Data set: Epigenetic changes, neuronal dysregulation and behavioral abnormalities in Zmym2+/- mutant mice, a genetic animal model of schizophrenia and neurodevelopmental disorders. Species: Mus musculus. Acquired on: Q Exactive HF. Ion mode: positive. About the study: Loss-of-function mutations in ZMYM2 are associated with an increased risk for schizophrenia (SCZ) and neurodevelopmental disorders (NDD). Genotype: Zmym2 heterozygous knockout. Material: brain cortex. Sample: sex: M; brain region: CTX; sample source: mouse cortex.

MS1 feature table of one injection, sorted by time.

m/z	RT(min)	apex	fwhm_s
209.173	2.28	3.1e5	8
676.679	2.28	2.4e5	8
209.154	2.28	1.4e6	4
123.092	2.30	6.5e5	44
196.170	2.32	1.1e6	10
199.189	2.32	3.3e5	2
100.076	2.32	2.3e6	2
100.076	2.34	2.3e6	2
100.076	2.39	2.3e6	1
195.088	2.40	6.8e5	3
100.076	2.41	2.2e6	2
195.088	2.42	7.1e5	1
158.154	2.42	2.8e5	5
195.088	2.43	7.2e5	12
95.086	2.44	1.2e6	1
208.170	2.44	5.2e5	1
229.193	2.44	2.9e5	1
256.227	2.44	2.5e6	2
200.165	2.44	2.2e6	1
272.222	2.44	1.8e6	2
336.326	2.44	1.4e6	2
242.211	2.44	1.3e6	2
212.165	2.44	1.2e6	1
254.211	2.44	1.2e6	2
207.159	2.44	8.4e5	1
380.337	2.44	7.4e5	2
184.170	2.44	5.0e5	2
368.316	2.44	3.9e5	2
537.536	2.44	2.7e5	2
149.133	2.44	2.6e5	2
211.169	2.45	3.4e6	2
193.159	2.45	3.2e6	2
240.196	2.45	1.9e6	2
175.148	2.45	1.8e6	2
483.416	2.45	1.3e6	2
109.101	2.45	8.3e5	2
326.305	2.45	6.8e5	2
300.289	2.45	6.5e5	2
352.321	2.45	5.2e5	2
258.206	2.45	5.2e5	2
258.243	2.45	4.6e5	2
370.331	2.45	4.3e5	2
179.143	2.45	3.6e5	2
81.070	2.45	3.5e5	2
469.400	2.45	3.2e5	2
350.305	2.45	3.0e5	2
298.274	2.45	2.9e5	2
455.384	2.45	2.5e5	2
250.178	2.45	8.1e5	2
372.347	2.45	6.4e5	2
439.389	2.45	4.6e5	2
197.154	2.45	4.0e5	2
324.289	2.45	3.4e5	2
256.191	2.45	3.2e5	2
87.044	2.45	2.7e5	11
471.379	2.45	2.3e5	2
273.254	2.46	2.7e6	2
438.379	2.46	6.8e5	3
411.394	2.46	5.4e5	2
242.175	2.46	4.9e5	3
453.369	2.46	4.2e5	2
180.175	2.46	3.9e5	2
452.394	2.46	3.8e5	2
259.238	2.46	3.0e5	3
227.164	2.46	3.0e5	2
286.201	2.46	2.6e5	3
198.185	2.46	3.4e6	19
100.076	2.46	2.7e6	11
266.173	2.46	1.1e6	3
289.248	2.46	1.1e6	3
243.207	2.46	1.1e6	3
74.097	2.46	5.1e5	14
224.186	2.46	3.4e5	3
183.138	2.46	2.5e5	2
230.175	2.46	3.3e6	1
207.159	2.46	1.8e6	3
265.164	2.46	2.4e5	4
279.093	2.47	3.3e5	3
186.149	2.47	6.1e5	2
218.154	2.47	3.5e5	2
230.175	2.48	3.5e6	2
424.363	2.48	7.5e5	5
144.982	2.48	2.8e5	10
275.233	2.48	2.3e5	3
74.097	2.49	4.1e5	4
216.160	2.50	1.7e6	2
186.149	2.51	7.5e5	14
198.149	2.51	2.4e6	5
176.128	2.51	2.6e5	4
196.170	2.52	1.1e6	2
166.098	2.52	1.1e6	28
125.071	2.52	1.1e6	2
118.087	2.52	2.4e5	77
144.982	2.55	3.8e5	28
178.108	2.55	2.5e5	6
217.191	2.57	4.1e5	8
368.082	2.57	3.0e5	9
192.050	2.57	2.5e5	10
155.107	2.57	1.5e6	3
109.101	2.57	1.1e6	4
155.107	2.60	1.3e6	4
184.133	2.60	4.6e5	7
202.144	2.60	2.5e5	8
282.082	2.60	2.6e5	7
251.149	2.60	2.3e5	10
196.170	2.61	1.2e6	13
453.369	2.62	4.0e5	6
289.257	2.64	2.4e5	7
198.185	2.67	2.1e6	10
288.253	2.67	1.5e6	7
216.196	2.68	1.8e6	7
125.091	2.71	5.2e5	4
158.118	2.71	4.1e5	13
100.076	2.72	2.1e6	6
142.123	2.72	2.9e5	12
188.128	2.74	1.6e6	11
471.379	2.75	4.3e5	7
125.071	2.75	9.7e5	7
170.118	2.76	3.5e6	4
100.076	2.76	2.2e6	2
233.186	2.76	2.9e5	10
251.185	2.76	7.7e5	15
113.035	2.78	7.3e5	11
198.185	2.79	2.0e6	16
100.076	2.81	2.3e6	3
468.390	2.83	3.6e5	14
156.102	2.83	2.4e5	15
125.071	2.88	9.8e5	8
193.144	2.90	6.5e5	15
179.128	2.90	2.9e5	16
100.076	2.90	2.1e6	1
100.076	2.92	2.2e6	1
100.076	2.93	2.2e6	2
237.170	2.95	1.1e6	5
196.170	2.95	1.2e6	17
221.121	2.95	9.0e5	3
166.098	2.95	8.2e5	17
212.165	2.95	3.2e5	7
100.076	2.96	2.3e6	2
125.071	2.97	9.6e5	4
221.121	2.97	1.2e6	1
248.186	2.98	3.6e5	13
221.121	2.99	1.6e6	1
237.170	2.99	1.5e6	3
415.317	3.00	2.8e5	12
100.076	3.01	2.3e6	2
212.165	3.01	3.2e5	10
437.374	3.03	2.3e6	12
123.092	3.03	5.6e5	2
237.170	3.04	1.7e6	3
123.092	3.04	5.7e5	1
196.170	3.06	1.1e6	2
242.100	3.06	2.5e5	23
237.170	3.07	1.8e6	3
123.092	3.07	6.0e5	2
100.076	3.07	2.4e6	4
423.358	3.07	5.6e5	14
329.243	3.07	4.1e5	13
125.071	3.08	9.3e5	2
123.092	3.10	6.2e5	1
237.170	3.11	1.8e6	3
113.035	3.12	1.7e6	3
196.170	3.12	1.2e6	2
179.128	3.13	1.2e6	5
123.092	3.13	5.8e5	2
140.107	3.13	2.6e5	5
202.108	3.14	3.1e5	12
196.170	3.14	1.1e6	3
166.098	3.14	8.5e5	12
198.186	3.15	1.9e6	2
125.071	3.15	9.7e5	3
100.076	3.15	2.2e6	2
196.155	3.15	2.8e5	2
299.233	3.16	1.1e6	14
728.604	3.16	7.2e5	13
455.384	3.16	2.4e5	14
100.076	3.16	2.3e6	3
179.128	3.16	1.4e6	2
113.035	3.18	3.1e6	2
315.228	3.18	5.5e5	16
103.075	3.19	3.2e5	22
113.035	3.19	3.2e6	1
198.185	3.19	1.9e6	5
409.342	3.19	4.4e5	15
196.155	3.20	3.4e5	5
245.077	3.20	1.0e6	6
729.607	3.21	3.3e5	13
140.107	3.23	3.0e5	3
125.071	3.24	1.1e6	4
100.076	3.26	2.4e6	4
221.121	3.26	2.4e6	2
179.128	3.26	1.7e6	7
125.071	3.26	1.0e6	2
245.077	3.28	1.5e6	4
223.154	3.29	1.2e6	9
198.185	3.29	1.9e6	3
196.170	3.30	1.1e6	3
179.128	3.31	1.5e6	3
166.098	3.31	7.9e5	3
198.185	3.31	2.0e6	5
